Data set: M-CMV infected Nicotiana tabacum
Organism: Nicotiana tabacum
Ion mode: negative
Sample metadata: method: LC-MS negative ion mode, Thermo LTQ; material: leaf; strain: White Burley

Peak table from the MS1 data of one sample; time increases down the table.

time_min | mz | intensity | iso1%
2.91 | 229.1 | 1.9e3 | -
2.91 | 379.2 | 4.4e3 | -
2.91 | 708.4 | 2.0e3 | 45
2.91 | 333.1 | 1.6e3 | -
2.91 | 589.2 | 1.3e3 | -
2.91 | 296.2 | 1.3e3 | -
2.91 | 360.3 | 1.1e3 | -
2.92 | 379.4 | 5.2e3 | -
2.92 | 721.2 | 4.8e3 | 49
2.92 | 823.2 | 2.9e3 | 48
2.92 | 305.2 | 2.8e3 | -
2.92 | 647.3 | 2.6e3 | -
2.92 | 493.4 | 1.6e3 | 49
2.92 | 563.2 | 1.5e3 | -
2.92 | 586.0 | 1.3e3 | -
2.92 | 503.4 | 1.3e3 | -
2.92 | 579.4 | 1.2e3 | -
2.92 | 714.3 | 1.1e3 | -
2.93 | 243.9 | 6.1e3 | 27
2.93 | 855.0 | 3.5e3 | 56
2.93 | 261.8 | 3.0e3 | -
2.93 | 439.2 | 2.4e3 | -
2.93 | 463.2 | 2.4e3 | -
2.93 | 496.4 | 2.0e3 | -
2.93 | 363.2 | 1.7e3 | -
2.93 | 331.2 | 1.7e3 | -
2.93 | 640.1 | 1.3e3 | 43
2.93 | 693.5 | 1.2e3 | -
2.93 | 505.3 | 1.1e3 | -
2.93 | 258.4 | 1.1e3 | -
2.93 | 871.3 | 1.0e3 | -
2.93 | 317.6 | 1.0e3 | -
2.93 | 859.2 | 9.7e2 | -
2.93 | 636.2 | 6.7e3 | 41
2.93 | 634.2 | 6.1e3 | -
2.93 | 421.2 | 5.8e3 | 26
2.93 | 261.0 | 5.4e3 | -
2.93 | 821.1 | 5.3e3 | 40
2.93 | 620.3 | 5.2e3 | 60
2.93 | 437.2 | 5.0e3 | 24
